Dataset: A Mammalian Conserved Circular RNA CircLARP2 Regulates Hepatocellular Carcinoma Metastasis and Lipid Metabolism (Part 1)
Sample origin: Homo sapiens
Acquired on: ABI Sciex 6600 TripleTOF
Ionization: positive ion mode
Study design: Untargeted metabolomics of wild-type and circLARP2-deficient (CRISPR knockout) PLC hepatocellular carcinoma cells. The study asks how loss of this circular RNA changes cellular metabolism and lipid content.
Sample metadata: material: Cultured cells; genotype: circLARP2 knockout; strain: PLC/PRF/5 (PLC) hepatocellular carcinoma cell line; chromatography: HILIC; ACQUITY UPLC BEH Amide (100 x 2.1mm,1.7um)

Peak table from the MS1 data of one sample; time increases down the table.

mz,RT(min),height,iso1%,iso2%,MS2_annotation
980.862,17.73,4.6e7,68,-,
910.820,17.73,3.5e7,69,-,C59H104O5 [M+NH4]+
863.824,17.73,3.4e7,-,-,
535.507,17.74,2.6e8,40,-,
808.774,17.74,1.7e8,56,23,TG O-48:1; C51H98O5 [M+NH4]+
509.492,17.74,1.2e8,36,7,
838.783,17.74,8.1e7,60,21,TG 49:0; C52H100O6 [M+NH4]+
590.558,17.74,4.7e7,-,-,
934.824,17.74,3.3e7,65,-,
782.758,17.75,3.4e7,55,17,TG O-46:0; C49H96O5 [M+NH4]+
563.539,17.76,3.5e8,41,9,
537.523,17.76,2.0e8,42,9,
561.523,17.76,1.4e8,38,-,
860.805,17.76,1.1e8,63,-,C55H106NO5+
942.846,17.76,9.2e7,72,-,TG 57:4; C60H108O6 [M+NH4]+
862.819,17.76,7.2e7,-,-,
839.744,17.76,5.6e7,53,14,
587.539,17.76,4.9e7,42,-,C39H71O3+
813.729,17.76,4.7e7,47,15,
589.518,17.76,3.3e7,34,-,
673.588,17.78,5.5e7,51,13,C45H78O2 [M+Na]+
668.632,17.81,3.0e8,49,13,CE 18:1; C45H78O2 [M+NH4]+
1319.232,17.81,2.9e8,102,51,
1019.950,17.81,9.7e7,76,32,
369.351,17.82,4.0e9,30,4,
287.273,17.82,3.7e7,33,-,C21H35+
631.565,17.83,2.3e8,47,13,C41H75O4+
930.846,17.84,8.6e8,64,27,
243.210,17.84,4.9e7,22,-,C18H27+
215.179,17.84,3.4e7,20,-,C16H23+
904.830,17.85,1.7e9,64,23,TG 54:2; C57H106O6 [M+NH4]+
1293.216,17.85,9.1e7,106,51,
257.226,17.85,4.3e7,25,-,C19H29+
259.241,17.85,3.6e7,-,-,
878.815,17.86,1.2e9,62,19,TG 52:1; C55H104O6 [M+NH4]+
933.861,17.88,8.3e7,31,-,
605.549,17.89,4.8e8,42,10,
852.799,17.89,2.7e8,57,19,
579.534,17.89,2.3e8,44,10,
907.843,17.89,1.0e8,22,5,
549.523,17.89,4.0e7,43,-,
603.533,17.90,2.9e8,45,-,C39H71O4+
956.862,17.90,1.7e8,71,-,TG 58:4; C61H110O6 [M+NH4]+
883.771,17.91,3.6e7,56,23,
577.518,17.92,4.0e8,-,-,C37H69O4+
860.804,17.92,1.2e8,59,-,C55H102O5 [M+NH4]+
909.786,17.92,4.8e7,64,21,C57H106O6 [M+Na]+
886.820,17.92,4.1e7,67,-,C57H108NO5+
834.789,17.93,8.2e7,59,-,
982.877,17.93,4.6e7,71,-,TG 60:5; C63H112O6 [M+NH4]+
746.679,17.93,3.7e7,64,-,CE 24:4; C51H84O2 [M+NH4]+
383.366,17.93,6.7e7,35,-,C28H47+
866.814,17.93,4.3e7,48,17,
918.846,17.95,3.2e8,65,25,TG 55:2; C58H108O6 [M+NH4]+
944.862,17.95,1.9e8,66,38,TG 57:3; C60H110O6 [M+NH4]+
892.829,17.95,1.8e8,62,20,TG 53:1; C56H106O6 [M+NH4]+
645.580,17.95,3.7e7,42,13,
619.565,17.96,5.6e7,41,13,
589.554,17.97,7.8e8,44,13,
862.820,17.97,6.5e8,63,-,C55H104O5 [M+NH4]+
890.851,17.97,1.1e8,62,-,
888.836,17.97,1.1e8,72,-,C57H106O5 [M+NH4]+
867.776,17.97,7.6e7,63,21,
578.521,17.98,1.6e8,-,-,
845.794,17.98,9.1e7,64,20,
563.538,17.99,1.8e9,41,9,
836.804,17.99,6.8e8,61,20,C53H102O5 [M+NH4]+
551.502,17.99,1.2e8,38,8,C35H67O4+
819.778,17.99,1.0e8,57,20,C53H102O5 [M+H]+
798.710,17.99,3.5e7,59,19,
537.523,18.00,1.1e9,39,8,
810.789,18.00,1.5e8,57,18,TG O-48:0; C51H100O5 [M+NH4]+
841.760,18.00,9.4e7,60,22,
815.744,18.02,3.7e7,52,17,
963.833,18.06,4.3e7,66,23,C61H112NaO6+
958.877,18.08,7.8e8,70,36,TG 58:3; C61H112O6 [M+NH4]+
659.596,18.08,1.6e8,47,19,
685.611,18.08,3.5e7,52,-,
932.861,18.09,1.2e9,67,27,TG 56:2; C59H110O6 [M+NH4]+
633.580,18.09,2.3e8,46,12,C41H77O4+
984.893,18.09,1.9e8,70,-,TG 60:4; C63H114O6 [M+NH4]+
631.565,18.09,1.1e8,45,-,C41H75O4+
937.817,18.09,5.8e7,72,21,
911.802,18.09,3.5e7,65,23,
906.846,18.10,8.0e8,65,24,TG 54:1; C57H108O6 [M+NH4]+
605.549,18.10,1.8e8,46,-,
577.554,18.10,1.4e8,43,9,
607.565,18.10,1.3e8,41,9,
579.534,18.10,9.7e7,41,8,
876.837,18.10,5.0e7,64,-,
603.570,18.10,4.1e7,40,-,
880.830,18.12,2.5e8,60,20,TG 52:0; C55H106O6 [M+NH4]+
551.539,18.12,1.0e8,38,8,C36H71O3+
850.821,18.12,8.7e7,57,19,C54H108NO5+
1375.295,18.13,9.9e7,109,55,
369.351,18.14,1.8e9,30,5,C27H45+
696.664,18.14,1.4e8,55,15,CE 20:1; C47H82O2 [M+NH4]+
1047.981,18.14,3.6e7,90,35,
722.679,18.14,3.5e7,63,27,CE 22:2; C49H84O2 [M+NH4]+
701.619,18.16,4.0e7,55,14,
1349.279,18.17,5.8e7,103,57,
748.695,18.17,3.6e7,60,16,CE 24:3; C51H86O2 [M+NH4]+
972.893,18.18,9.6e7,71,36,TG 59:3; C62H114O6 [M+NH4]+
946.877,18.19,1.4e8,67,27,TG 57:2; C60H112O6 [M+NH4]+
920.860,18.19,7.6e7,67,23,
617.585,18.20,2.1e8,47,14,
895.807,18.20,5.0e7,61,21,
890.851,18.22,2.3e8,66,-,C57H112NO5+
563.539,18.22,1.9e8,43,-,
591.570,18.23,9.0e8,44,10,
864.836,18.23,5.0e8,60,24,C55H106O5 [M+NH4]+
537.523,18.23,1.6e8,37,10,
892.865,18.23,1.5e8,56,13,
869.791,18.23,1.0e8,64,20,
916.867,18.23,9.9e7,70,-,C59H110O5 [M+NH4]+
847.809,18.23,6.3e7,63,21,C55H107O5+
565.554,18.24,7.0e8,42,9,
838.820,18.24,1.3e8,59,17,C53H104O5 [M+NH4]+
843.776,18.24,3.4e7,58,19,
986.908,18.29,7.2e8,72,36,TG 60:3; C63H116O6 [M+NH4]+
687.627,18.29,1.6e8,52,16,C45H83O4+
1012.924,18.29,1.1e8,81,-,TG 62:4; C65H118O6 [M+NH4]+
1014.938,18.29,9.6e7,60,26,
991.865,18.29,5.1e7,61,21,C63H116NaO6+
960.893,18.30,9.1e8,67,27,TG 58:2; C61H114O6 [M+NH4]+
661.611,18.30,1.3e8,46,-,
965.849,18.30,6.4e7,60,24,C61H114NaO6+
934.877,18.31,4.2e8,65,25,
633.580,18.31,3.2e7,48,-,C41H77O4+
908.862,18.33,9.3e7,73,23,
635.596,18.33,4.5e7,44,7,C41H79O4+
605.585,18.33,3.8e7,51,10,
939.833,18.33,3.6e7,68,23,
1000.925,18.38,8.5e7,71,37,TG 61:3; C64H118O6 [M+NH4]+
974.909,18.40,1.4e8,67,30,TG 59:2; C62H116O6 [M+NH4]+
750.711,18.40,6.8e7,60,20,CE 24:2; C51H88O2 [M+NH4]+
948.893,18.40,6.8e7,64,24,TG 57:1; C60H114O6 [M+NH4]+
755.666,18.40,4.6e7,55,16,
729.650,18.40,4.3e7,59,17,
1457.373,18.40,4.1e7,120,63,
369.351,18.41,1.1e9,30,4,C27H45+
724.695,18.41,7.0e7,58,14,CE 22:1; C49H86O2 [M+NH4]+
1431.357,18.41,5.5e7,110,58,
645.616,18.41,4.3e7,50,26,
563.539,18.41,3.3e7,41,-,
918.883,18.42,6.5e7,69,-,C59H112O5 [M+NH4]+
619.601,18.43,1.5e8,46,12,
892.867,18.43,1.1e8,66,26,C57H114NO5+
565.554,18.45,7.6e7,42,10,
649.590,18.46,1.6e8,49,13,
593.585,18.46,1.1e8,44,10,
948.871,18.46,5.7e7,67,29,
866.851,18.46,4.1e7,58,22,
1014.940,18.48,3.4e8,74,46,TG 62:3; C65H120O6 [M+NH4]+
715.658,18.48,6.5e7,51,16,C47H87O4+
623.575,18.48,5.2e7,48,12,
1042.969,18.48,4.4e7,63,35,
1040.956,18.48,3.3e7,85,-,
988.924,18.50,6.7e8,71,31,TG 60:2; C63H118O6 [M+NH4]+
993.881,18.50,5.5e7,73,26,
603.533,18.50,5.0e7,47,-,C39H71O4+
962.908,18.52,5.0e8,69,25,TG 58:1; C61H116O6 [M+NH4]+
689.643,18.52,1.4e8,48,14,
577.518,18.52,5.6e7,43,-,C37H69O4+
936.893,18.53,9.9e7,67,22,
663.628,18.53,6.7e7,51,13,
967.865,18.53,4.2e7,70,25,C61H116NaO6+
1002.940,18.60,7.2e7,72,34,TG 61:2; C64H120O6 [M+NH4]+
976.924,18.60,5.9e7,72,28,TG 59:1; C62H118O6 [M+NH4]+
647.632,18.62,7.2e7,52,13,
920.899,18.62,5.2e7,67,27,C59H114O5 [M+NH4]+
946.914,18.62,3.6e7,75,-,C61H120NO5+
778.742,18.63,5.1e7,60,28,
369.351,18.64,1.2e9,30,4,
752.726,18.64,1.1e8,58,19,CE 24:1; C51H90O2 [M+NH4]+
1042.972,18.64,6.4e7,78,-,C67H128NO6+
757.682,18.64,5.7e7,60,14,
621.617,18.64,4.2e7,44,11,
1104.044,18.64,3.6e7,89,37,
1487.420,18.65,9.9e7,117,68,
1044.983,18.68,3.9e7,55,26,
1016.956,18.69,2.7e8,75,37,TG 62:2; C65H122O6 [M+NH4]+
717.674,18.69,5.3e7,50,14,
990.940,18.70,3.1e8,71,27,TG 60:1; C63H120O6 [M+NH4]+
964.924,18.70,8.4e7,68,24,TG 58:0; C61H118O6 [M+NH4]+
691.658,18.70,4.2e7,45,13,
383.366,18.72,4.2e7,31,4,C28H47+
675.664,18.81,4.6e7,49,15,
948.930,18.81,4.1e7,67,32,
649.648,18.82,3.7e7,48,12,
1044.987,18.84,6.2e7,77,38,C67H130NO6+
1018.971,18.87,7.0e7,72,30,TG 62:1; C65H124O6 [M+NH4]+
780.757,18.87,6.3e7,60,18,
1543.482,18.87,5.3e7,122,70,
785.713,18.87,4.5e7,54,18,
369.351,18.89,7.0e8,30,5,C27H45+
1517.467,18.89,3.4e7,118,74,
1491.451,18.92,3.6e7,113,66,
383.366,18.94,4.1e7,30,4,
369.351,19.12,1.4e8,30,5,C27H45+
